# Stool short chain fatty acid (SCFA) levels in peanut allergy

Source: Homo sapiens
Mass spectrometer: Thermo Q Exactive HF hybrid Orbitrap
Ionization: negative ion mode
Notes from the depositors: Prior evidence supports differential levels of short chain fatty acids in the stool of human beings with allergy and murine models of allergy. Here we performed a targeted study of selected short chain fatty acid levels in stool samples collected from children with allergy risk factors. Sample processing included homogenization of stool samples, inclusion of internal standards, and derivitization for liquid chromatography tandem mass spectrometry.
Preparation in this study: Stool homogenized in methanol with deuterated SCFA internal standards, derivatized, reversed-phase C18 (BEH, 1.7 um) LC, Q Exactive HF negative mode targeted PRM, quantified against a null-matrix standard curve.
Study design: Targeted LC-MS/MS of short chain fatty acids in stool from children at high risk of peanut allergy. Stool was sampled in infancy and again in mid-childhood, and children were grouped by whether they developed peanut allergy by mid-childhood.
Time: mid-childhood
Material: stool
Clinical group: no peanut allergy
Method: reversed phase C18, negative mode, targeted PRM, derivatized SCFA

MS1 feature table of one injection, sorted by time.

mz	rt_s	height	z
273.924	461	4.9e3	-
305.126	461	1.1e4	-
171.831	461	7.2e3	-
236.096	461	6.8e3	-
157.086	461	6.3e3	-
289.093	462	1.1e4	-
180.929	462	7.7e3	-
265.911	463	1.6e4	-
358.141	463	5.7e3	-
385.939	463	5.5e3	-
163.897	463	2.2e4	-
167.836	463	2.1e4	-
282.950	463	9.4e3	-
360.858	463	5.1e3	-
171.831	463	7.6e3	-
196.921	463	7.5e3	-
174.914	464	1.3e4	-
235.861	464	8.8e3	-
390.902	464	5.4e3	-
378.167	464	7.9e3	-
160.915	464	7.1e3	-
265.928	464	4.9e3	-
226.900	464	5.9e3	-
204.966	465	6.6e3	-
389.892	465	5.1e3	-
222.052	465	9.1e3	-
189.076	465	5.6e3	-
420.214	466	1.9e4	-
189.113	466	6.5e3	-
483.210	466	6.3e3	-
223.028	466	5.7e3	-
424.818	466	5.4e3	-
430.929	466	5.3e3	-
369.861	466	5.2e3	-
171.831	466	6.9e3	-
241.039	466	5.8e3	-
287.045	466	7.8e3	-
184.889	466	5.2e3	-
311.150	466	7.7e3	-
283.069	467	7.6e3	-
213.113	467	7.0e3	-
256.049	467	5.4e3	-
468.897	467	5.9e3	-
398.887	467	5.7e3	-
411.855	467	5.1e3	-
202.960	467	4.9e3	-
228.994	468	1.2e4	-
345.902	468	5.5e3	-
390.902	468	5.0e3	-
210.949	468	7.7e3	-
464.879	468	5.9e3	-
171.831	468	6.7e3	-
162.912	468	6.3e3	-
174.996	468	1.4e4	-
235.991	468	9.9e3	-
187.873	468	8.6e3	-
190.014	468	8.4e3	-
201.076	468	6.1e3	-
171.019	468	5.4e3	-
267.887	469	5.4e3	-
154.946	469	5.4e3	-
261.892	469	9.8e3	-
180.929	469	7.4e3	-
235.863	469	7.2e3	-
345.864	470	6.4e3	-
241.108	470	5.6e3	-
313.112	470	5.2e3	-
185.968	470	5.6e3	-
192.066	470	5.1e3	-
193.050	470	4.9e3	-
257.140	470	1.1e4	-
171.831	470	7.9e3	-
392.870	470	5.4e3	-
389.892	470	5.1e3	-
365.178	471	6.2e3	-
181.931	471	5.4e3	-
217.108	471	5.0e3	-
401.926	471	1.3e4	-
296.890	471	1.3e4	-
235.860	471	7.7e3	-
242.875	471	7.1e3	-
249.919	471	5.8e3	-
444.891	471	5.3e3	-
329.107	471	1.5e4	-
193.926	471	5.4e3	-
462.880	471	5.3e3	-
315.095	472	6.9e3	-
341.143	472	2.3e4	-
358.141	472	7.1e3	-
307.856	472	6.3e3	-
212.020	472	5.9e3	-
186.113	472	5.2e3	-
176.883	473	7.4e3	-
155.070	473	5.2e3	-
390.902	473	5.1e3	-
273.135	473	5.8e3	-
433.837	473	5.0e3	-
171.831	473	6.2e3	-
172.830	473	5.0e3	-
339.127	474	7.7e3	-
180.930	474	7.3e3	-
463.896	474	6.9e3	-
369.861	474	6.3e3	-
168.835	474	6.0e3	-
204.956	474	5.6e3	-
216.919	474	5.3e3	-
430.929	474	5.9e3	-
201.932	474	5.8e3	-
351.901	474	5.4e3	-
356.831	474	5.0e3	-
296.108	474	2.5e4	-
171.831	474	7.0e3	-
342.146	474	5.1e3	-
313.098	475	1.3e4	-
365.889	475	8.4e3	-
286.079	475	7.1e3	-
249.935	475	5.1e3	-
389.892	475	5.0e3	-
174.914	475	1.3e4	-
273.063	475	1.3e4	-
235.862	475	9.0e3	-
341.107	475	8.5e3	-
298.130	475	8.2e3	-
237.897	475	7.3e3	-
395.115	475	5.6e3	-
202.116	476	1.4e4	-
174.997	476	1.3e4	-
247.084	476	8.8e3	-
159.102	476	1.3e4	-
293.089	476	7.2e3	-
345.155	476	5.7e3	-
358.178	476	5.0e3	-
223.095	476	2.1e4	-
318.875	476	7.8e3	-
154.923	477	8.7e3	-
328.131	477	7.3e3	-
438.874	477	7.3e3	-
390.875	477	6.7e3	-
182.899	477	1.2e4	-
291.083	477	7.5e3	-
180.929	477	7.2e3	-
156.915	477	6.0e3	-
179.902	477	5.7e3	-
193.050	477	5.3e3	-
174.914	477	1.3e4	-
229.144	477	9.4e3	-
235.861	477	8.7e3	-
411.146	477	8.0e3	-
216.013	477	4.9e3	-
444.891	477	6.0e3	-
175.993	478	1.2e4	-
242.034	478	6.3e3	-
223.091	478	1.2e4	-
222.911	478	5.8e3	-
169.050	478	5.8e3	-
325.112	479	9.8e3	-
266.948	479	8.4e3	-
273.923	479	5.4e3	-
255.033	479	5.4e3	-
181.931	479	5.2e3	-
339.164	479	5.0e3	-
310.887	479	4.9e3	-
174.996	479	1.5e4	-
206.007	479	1.2e4	-
184.024	479	1.0e4	-
393.172	479	9.4e3	-
308.890	479	7.6e3	-
290.903	479	6.3e3	-
325.166	479	6.3e3	-
207.918	479	5.7e3	-
193.926	479	5.6e3	-
387.876	479	5.4e3	-
200.129	479	5.5e3	-
417.925	480	5.4e3	-
197.081	480	5.0e3	-
299.096	480	1.7e4	-
185.081	480	1.5e4	-
190.947	480	7.5e3	-
341.179	481	5.9e3	-
398.887	481	5.7e3	-
301.935	481	5.4e3	-
180.930	481	8.0e3	-
411.855	481	5.1e3	-
339.200	481	1.4e4	-
174.998	481	1.0e4	-
160.935	481	8.7e3	-
299.149	481	7.1e3	-
341.161	481	5.1e3	-
174.914	481	1.3e4	-
329.839	481	6.4e3	-
229.072	481	5.7e3	-
298.887	482	8.6e3	-
309.153	482	5.3e3	-
249.935	482	5.1e3	-
229.132	483	2.0e4	-
345.864	483	6.2e3	-
193.932	483	5.5e3	-
366.875	483	5.2e3	-
201.906	483	1.1e4	-
335.094	483	9.4e3	-
294.885	483	1.2e4	-
371.154	483	7.3e3	-
162.912	483	5.5e3	-
400.910	484	1.2e4	-
198.922	484	1.4e4	-
182.921	484	9.0e3	-
317.004	484	2.4e4	-
305.034	484	2.4e4	-
436.022	484	1.8e4	-
427.988	484	1.8e4	-
174.914	484	1.6e4	-
436.877	484	1.5e4	-
257.919	484	1.9e4	-
183.027	484	1.2e4	-
333.899	484	1.2e4	-
361.082	485	2.3e4	-
400.014	485	2.1e4	-
361.998	485	1.9e4	-
311.935	485	1.8e4	-
344.162	485	1.5e4	-
288.937	485	2.4e4	-
289.100	485	2.4e4	-
341.155	485	2.3e4	-
263.157	485	2.2e4	-
313.123	485	2.1e4	-
401.028	485	2.0e4	-
168.029	485	1.7e4	-
176.951	485	1.7e4	-
307.031	485	1.6e4	-
152.046	485	1.5e4	-
225.572	486	1.5e4	-
199.097	486	1.5e4	-
459.158	486	2.4e4	-
357.186	486	2.4e4	-
333.035	486	2.0e4	-
263.005	486	1.9e4	-
366.035	486	1.3e4	-
223.085	487	2.0e4	-
150.982	487	2.4e4	-
233.947	487	1.5e4	-
196.943	487	1.3e4	-
190.888	487	1.2e4	-
180.928	487	9.5e3	-
362.876	487	1.4e4	-
298.943	487	1.3e4	-
469.913	487	1.3e4	-
267.848	487	9.9e3	-
361.872	488	2.1e4	-
217.865	488	2.1e4	-
250.887	488	1.4e4	-
156.924	488	1.3e4	-
327.127	488	1.2e4	-
159.102	488	1.2e4	-
394.892	488	1.1e4	-
218.970	488	1.1e4	-
329.143	488	1.1e4	-
344.162	488	9.7e3	-
298.887	488	9.0e3	-
160.935	488	8.6e3	-
328.895	488	8.5e3	-
259.909	488	5.5e3	-
462.879	488	5.5e3	-
246.965	488	1.9e4	-
218.982	488	1.6e4	-
154.898	488	1.4e4	-
201.906	488	1.3e4	-
250.965	488	1.2e4	-
327.974	488	1.1e4	-
232.931	488	9.0e3	-
202.986	488	8.9e3	-
185.006	488	8.5e3	-
223.902	488	8.4e3	-
182.988	488	7.9e3	-
230.900	489	1.0e4	-
167.836	489	8.5e3	-
444.892	489	6.8e3	-
292.871	489	6.8e3	-
176.817	489	1.7e4	-
188.907	489	1.6e4	-
181.917	489	1.5e4	-
420.842	489	1.4e4	-
182.899	489	1.2e4	-
309.880	489	1.0e4	-
235.860	489	9.5e3	-
288.953	489	7.5e3	-
358.861	489	6.8e3	-
274.960	489	6.7e3	-
179.980	489	6.7e3	-
339.909	489	6.4e3	-
364.878	489	6.2e3	-
179.034	489	5.9e3	-
402.899	489	5.6e3	-
241.892	489	2.4e4	-
163.896	489	1.8e4	-
247.923	489	1.6e4	-
261.851	489	1.4e4	-
197.923	489	1.4e4	-
307.891	489	1.1e4	-
273.918	489	1.1e4	-
324.882	489	9.3e3	-
257.139	489	9.0e3	-
230.766	489	8.4e3	-
356.924	489	8.0e3	-
312.099	489	7.5e3	-
399.920	489	6.7e3	-
305.918	489	6.6e3	-
187.873	489	6.5e3	-
159.981	489	6.4e3	-
309.857	489	5.8e3	-
288.915	489	5.6e3	-
458.205	489	5.6e3	-
179.902	489	5.4e3	-
252.997	489	2.2e4	-
162.019	489	1.1e4	-
265.851	489	1.1e4	-
261.892	489	8.8e3	-
209.833	489	8.3e3	-
292.128	489	7.5e3	-
403.879	489	7.1e3	-
429.860	489	6.9e3	-
267.909	489	6.2e3	-
165.894	489	6.2e3	-
379.922	489	4.9e3	-
265.109	490	1.5e4	-
211.097	490	1.2e4	-
292.909	490	8.7e3	-
329.839	490	6.9e3	-
390.875	490	6.8e3	-
362.172	490	1.5e4	-
222.916	490	1.2e4	-
316.897	490	6.6e3	-
254.060	490	1.8e4	-
243.124	490	1.0e4	-
291.884	490	1.0e4	-
324.943	490	6.9e3	-
228.125	491	1.5e4	-
183.027	491	1.2e4	-
151.039	491	1.4e4	-
185.081	491	1.2e4	-
321.904	491	1.0e4	-
156.895	491	9.2e3	-
265.911	491	1.5e4	-
181.946	491	1.4e4	-
225.572	491	1.1e4	-
357.186	491	1.9e4	-
283.914	491	1.1e4	-
185.043	491	8.8e3	-
196.946	492	2.3e4	-
361.082	492	2.2e4	-
339.088	492	2.2e4	-
332.922	492	2.2e4	-
395.020	492	2.1e4	-
290.107	492	1.8e4	-
359.871	492	1.6e4	-
319.000	492	1.5e4	-
181.016	492	9.7e3	-
263.157	492	2.1e4	-
368.035	492	1.9e4	-
248.900	492	1.8e4	-
401.028	492	1.8e4	-
174.996	492	1.8e4	-
356.174	492	1.4e4	-
366.035	492	1.3e4	-
355.066	492	1.3e4	-
322.914	492	2.2e4	-
250.145	492	1.8e4	-
288.937	492	1.7e4	-
433.872	492	1.4e4	-
436.022	492	1.3e4	-
400.015	492	1.2e4	-
190.904	492	1.2e4	-
301.123	493	2.5e4	-
307.032	493	2.4e4	-
305.034	493	1.9e4	-
317.951	493	1.6e4	-
157.050	493	1.5e4	-
260.078	493	2.2e4	-
324.999	493	1.9e4	-
361.998	493	1.7e4	-
174.914	493	1.7e4	-
327.001	493	1.6e4	-
313.124	493	2.3e4	-
341.155	493	2.0e4	-
208.072	493	2.0e4	-
484.180	493	1.9e4	-
459.158	493	1.7e4	-
263.004	493	1.5e4	-
162.893	493	1.1e4	-
334.025	493	1.6e4	-
469.913	493	1.2e4	-
300.932	494	1.9e4	-
370.887	494	1.6e4	-
182.988	494	1.2e4	-
268.094	494	1.8e4	-
154.995	494	1.7e4	-
230.766	494	1.2e4	-
187.934	494	1.2e4	-
168.029	494	1.1e4	-
361.873	494	2.1e4	-
156.924	494	1.7e4	-
